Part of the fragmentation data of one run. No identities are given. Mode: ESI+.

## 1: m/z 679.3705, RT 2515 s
184.051: 0.111
305.296: 0.185
322.026: 0.341
323.318: 1.000
567.347: 0.081
623.435: 0.563
662.286: 0.893

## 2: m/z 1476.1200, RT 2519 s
692.643: 0.123
704.631: 0.043
706.682: 0.043
707.695: 0.050
716.662: 0.111
717.613: 0.047
718.608: 1.000
732.664: 0.287
733.595: 0.074
734.593: 0.187
742.688: 0.193
743.619: 0.093
744.698: 0.290
746.572: 0.042
758.605: 0.892
759.649: 0.068
760.627: 0.122
768.672: 0.067
769.630: 0.115
770.723: 0.057
772.658: 0.183
784.701: 0.107
941.739: 0.081
1417.161: 0.113

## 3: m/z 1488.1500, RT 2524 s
716.560: 0.074
718.635: 0.564
719.594: 0.863
720.602: 0.638
732.626: 0.073
733.655: 0.116
734.732: 0.106
742.600: 0.232
743.647: 0.051
744.690: 0.166
745.669: 0.064
746.617: 0.219
768.619: 0.738
769.624: 1.000
770.617: 0.613
772.611: 0.124
782.632: 0.106
783.717: 0.177
784.655: 0.144
795.732: 0.057
796.678: 0.050
902.747: 0.055
903.707: 0.044
952.751: 0.083
953.707: 0.060
1429.232: 0.190

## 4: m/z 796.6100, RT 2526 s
184.038: 1.000
185.022: 0.209
186.004: 0.066
655.547: 0.079
753.520: 0.103

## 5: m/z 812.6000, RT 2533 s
184.036: 1.000
185.034: 0.194
186.034: 0.046
627.602: 0.122

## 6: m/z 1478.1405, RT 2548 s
717.916: 0.042
718.612: 1.000
732.630: 0.119
734.621: 0.096
744.619: 0.150
760.626: 0.716
761.609: 0.041
774.621: 0.139
943.668: 0.098
1419.146: 0.066

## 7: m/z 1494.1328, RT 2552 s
734.587: 0.893
748.611: 0.113
760.592: 1.000
774.631: 0.143
917.641: 0.048
943.801: 0.056
1435.137: 0.067

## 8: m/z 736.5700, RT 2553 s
184.009: 1.000
185.001: 0.307
185.994: 0.126
359.238: 0.085
378.250: 0.256
718.539: 0.043

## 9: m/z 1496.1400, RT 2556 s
734.621: 0.554
735.627: 0.884
736.621: 0.475
748.658: 0.080
749.649: 0.120
750.616: 0.081
760.630: 0.514
761.644: 1.000
762.646: 0.613
774.632: 0.072
775.659: 0.129
776.675: 0.092
918.691: 0.052
919.703: 0.041
944.698: 0.059
945.693: 0.050
1437.160: 0.122

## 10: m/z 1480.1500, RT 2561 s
718.586: 0.662
719.612: 1.000
720.604: 0.679
732.616: 0.055
733.628: 0.129
734.625: 0.358
735.614: 0.247
736.620: 0.136
744.646: 0.252
745.612: 0.447
746.625: 0.441
748.602: 0.058
760.573: 0.641
761.614: 0.720
762.583: 0.476
774.628: 0.072
775.629: 0.125
776.709: 0.087
943.758: 0.083
944.679: 0.132
945.654: 0.079
1421.200: 0.137

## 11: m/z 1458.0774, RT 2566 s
690.732: 0.461
692.726: 0.340
694.597: 0.143
706.764: 0.062
716.797: 0.420
735.578: 0.099
737.255: 0.047
742.671: 0.351
764.697: 0.230
766.732: 0.193
767.609: 0.098
768.687: 1.000
778.391: 0.049
920.656: 0.064
922.901: 0.220
1399.098: 0.216
1444.568: 0.120

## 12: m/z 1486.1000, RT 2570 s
692.772: 0.117
704.535: 0.076
716.715: 0.220
718.703: 0.380
719.503: 0.051
726.710: 0.091
732.723: 0.174
742.644: 0.594
743.272: 0.073
744.618: 1.000
745.427: 0.120
756.691: 0.194
768.703: 0.607
769.759: 0.088
770.789: 0.133
780.971: 0.112
781.801: 0.059
782.762: 0.239
784.612: 0.061
794.748: 0.320
795.782: 0.150
903.395: 0.069
925.705: 0.083
949.577: 0.141
951.781: 0.072
1427.188: 0.272

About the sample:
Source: Homo sapiens
MS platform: LTQ Orbitrap Velos
Study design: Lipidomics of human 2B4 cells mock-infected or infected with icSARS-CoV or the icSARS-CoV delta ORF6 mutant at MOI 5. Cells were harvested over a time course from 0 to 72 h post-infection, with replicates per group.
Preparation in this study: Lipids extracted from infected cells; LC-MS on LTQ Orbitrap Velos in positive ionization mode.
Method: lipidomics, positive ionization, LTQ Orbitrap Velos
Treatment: icSARS-CoV infection
Strain: 2B4
Dose: MOI 5
Time: 48 h post-infection
Material: cells
Title: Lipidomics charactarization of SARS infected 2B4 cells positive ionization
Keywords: proteomics
Repository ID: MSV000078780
